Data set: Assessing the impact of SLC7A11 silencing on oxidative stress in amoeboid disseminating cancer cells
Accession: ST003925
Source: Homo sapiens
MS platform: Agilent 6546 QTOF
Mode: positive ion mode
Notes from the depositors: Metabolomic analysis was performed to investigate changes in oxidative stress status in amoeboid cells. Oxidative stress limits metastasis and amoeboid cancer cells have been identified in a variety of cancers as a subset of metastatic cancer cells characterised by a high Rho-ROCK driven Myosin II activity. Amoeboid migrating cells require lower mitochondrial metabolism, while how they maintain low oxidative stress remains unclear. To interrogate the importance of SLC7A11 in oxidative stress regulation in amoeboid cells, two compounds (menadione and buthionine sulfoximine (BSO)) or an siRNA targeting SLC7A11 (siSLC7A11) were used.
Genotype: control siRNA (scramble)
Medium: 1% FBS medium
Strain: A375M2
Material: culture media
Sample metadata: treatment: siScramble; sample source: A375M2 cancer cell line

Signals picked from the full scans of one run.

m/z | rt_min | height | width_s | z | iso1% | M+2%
390.880 | 5.37 | 5.4e4 | 116 | 1 | 5 | -
118.920 | 5.37 | 5.4e4 | 43 | - | - | -
169.096 | 5.40 | 1.3e5 | 24 | 1 | 11 | -
154.083 | 5.77 | 6.1e4 | 26 | - | - | -
220.934 | 5.83 | 6.0e4 | 65 | - | - | -
346.011 | 5.89 | 7.2e4 | 35 | - | - | -
132.101 | 6.04 | 2.7e5 | 44 | - | - | -
155.080 | 6.05 | 1.9e5 | 11 | 1 | 11 | 1
138.065 | 6.07 | 1.4e5 | 36 | 1 | 8 | -
215.015 | 6.07 | 7.0e4 | 10 | 1 | 8 | -
406.943 | 6.09 | 4.8e4 | 12 | 1 | 10 | 6
198.086 | 6.32 | 2.2e5 | 42 | 1 | 11 | -
169.096 | 6.32 | 9.6e4 | 28 | - | - | -
171.111 | 6.37 | 8.8e4 | 14 | 1 | 9 | -
343.958 | 6.44 | 5.9e4 | 14 | 1 | 9 | -
130.049 | 6.45 | 6.5e5 | 29 | 1 | 7 | 1
316.086 | 6.47 | 6.3e4 | 36 | - | - | -
227.120 | 6.50 | 5.9e4 | 35 | - | - | -
126.054 | 6.52 | 4.6e5 | 34 | 1 | 8 | -
209.091 | 6.54 | 1.7e6 | 33 | - | - | -
255.096 | 6.54 | 1.1e6 | 34 | 1 | 13 | 2
181.096 | 6.54 | 2.9e5 | 32 | 1 | 12 | -
156.064 | 6.54 | 2.4e5 | 34 | - | - | -
272.122 | 6.55 | 8.4e5 | 32 | 1 | 13 | 2
226.117 | 6.55 | 4.6e5 | 30 | - | - | -
227.101 | 6.55 | 7.1e4 | 31 | - | - | -
294.104 | 6.57 | 2.0e6 | 30 | 1 | 14 | 2
486.032 | 6.57 | 9.0e4 | 32 | 1 | 16 | 7
565.218 | 6.57 | 6.0e4 | 30 | 1 | 25 | 8
210.094 | 6.59 | 2.0e5 | 33 | - | - | -
110.059 | 6.69 | 8.3e4 | 34 | - | - | -
143.080 | 6.69 | 5.6e4 | 32 | 1 | 7 | -
128.070 | 6.69 | 4.3e4 | 30 | - | - | -
314.205 | 6.70 | 1.2e5 | 5 | 1 | 23 | 3
209.123 | 6.70 | 6.6e4 | 30 | - | - | -
310.071 | 6.72 | 4.2e4 | 31 | - | - | -
152.069 | 6.74 | 1.2e6 | 5 | 1 | 9 | 1
134.059 | 6.74 | 5.6e5 | 4 | 1 | 9 | 1
170.080 | 6.74 | 3.1e5 | 5 | 1 | 8 | -
185.091 | 6.74 | 2.4e5 | 8 | 1 | 10 | -
124.075 | 6.74 | 2.0e5 | 5 | 1 | 11 | -
106.064 | 6.74 | 5.3e4 | 5 | - | - | -
231.096 | 6.74 | 5.2e4 | 8 | 1 | 12 | -
229.153 | 6.74 | 5.0e4 | 7 | 1 | 13 | -
156.075 | 6.75 | 8.4e4 | 39 | - | - | -
281.123 | 6.77 | 2.2e6 | 28 | 1 | 15 | 2
235.117 | 6.77 | 1.5e6 | 27 | 1 | 13 | -
109.063 | 6.77 | 1.6e5 | 19 | - | - | -
110.070 | 6.77 | 1.5e5 | 28 | 1 | 7 | -
162.065 | 6.77 | 5.9e4 | 17 | 1 | 11 | -
303.104 | 6.79 | 1.9e5 | 11 | 1 | 15 | 2
322.146 | 6.82 | 5.7e4 | 5 | 1 | 14 | -
237.132 | 6.82 | 5.0e4 | 11 | 1 | 14 | -
300.165 | 6.84 | 6.7e6 | 6 | 1 | 14 | 2
195.111 | 6.84 | 7.8e5 | 6 | 1 | 12 | 1
241.116 | 6.84 | 1.6e5 | 6 | 1 | 15 | -
130.096 | 6.84 | 1.0e5 | 6 | 1 | 7 | -
283.137 | 6.84 | 6.4e4 | 6 | 1 | 19 | -
197.127 | 6.84 | 4.7e4 | 6 | 1 | 10 | -
301.142 | 6.87 | 9.4e4 | 8 | 1 | 15 | -
211.106 | 6.89 | 3.0e5 | 7 | 1 | 13 | 1
279.093 | 6.89 | 2.3e5 | 6 | 1 | 16 | 2
132.101 | 6.89 | 2.1e5 | 13 | 1 | 10 | -
257.111 | 6.89 | 1.2e5 | 8 | - | - | -
346.010 | 6.89 | 9.4e4 | 11 | 1 | 11 | 3
432.235 | 6.89 | 6.5e4 | 8 | 1 | 25 | -
193.096 | 6.89 | 5.1e4 | 8 | - | - | -
323.130 | 6.92 | 1.2e5 | 9 | 1 | 17 | 2
136.075 | 6.95 | 1.1e6 | 4 | 1 | 9 | 1
123.043 | 6.95 | 6.7e5 | 5 | 1 | 8 | -
119.048 | 6.95 | 3.3e5 | 5 | 1 | 10 | -
165.053 | 6.95 | 2.9e5 | 4 | 1 | 12 | -
182.080 | 6.95 | 2.0e5 | 5 | 1 | 11 | -
388.058 | 6.95 | 1.8e5 | 7 | 1 | 18 | 12
147.043 | 6.95 | 1.4e5 | 5 | 1 | 10 | -
121.064 | 6.95 | 7.4e4 | 5 | - | - | -
245.057 | 6.95 | 6.7e4 | 7 | 1 | 13 | 7
107.048 | 6.95 | 5.4e4 | 6 | - | - | -
328.098 | 6.95 | 5.4e4 | 7 | 1 | 16 | -
105.044 | 6.95 | 4.6e4 | 5 | 1 | 6 | -
118.064 | 6.95 | 4.2e4 | 5 | - | - | -
366.076 | 6.97 | 3.6e5 | 7 | 1 | 16 | 9
276.142 | 6.97 | 5.0e4 | 12 | 1 | 16 | -
169.096 | 7.00 | 6.7e4 | 5 | 1 | 11 | -
326.130 | 7.00 | 5.3e4 | 6 | 1 | 12 | -
294.104 | 7.02 | 2.3e6 | 7 | 1 | 14 | 2
209.091 | 7.02 | 1.7e6 | 6 | 1 | 12 | -
255.096 | 7.02 | 1.0e6 | 6 | 1 | 13 | -
272.122 | 7.02 | 7.6e5 | 6 | 1 | 12 | 2
130.049 | 7.02 | 5.0e5 | 6 | 1 | 7 | -
126.054 | 7.02 | 4.5e5 | 7 | 1 | 8 | 1
226.117 | 7.02 | 4.0e5 | 6 | 1 | 13 | 1
156.064 | 7.02 | 2.4e5 | 6 | 1 | 8 | -
110.059 | 7.02 | 8.5e4 | 7 | 1 | 7 | -
565.218 | 7.02 | 7.9e4 | 6 | 1 | 31 | 7
486.031 | 7.02 | 6.7e4 | 7 | 1 | 19 | -
581.183 | 7.02 | 5.7e4 | 5 | 1 | 29 | -
143.080 | 7.02 | 4.7e4 | 9 | - | - | -
198.086 | 7.04 | 8.6e5 | 4 | 1 | 10 | 1
138.065 | 7.04 | 3.4e5 | 5 | 1 | 7 | 1
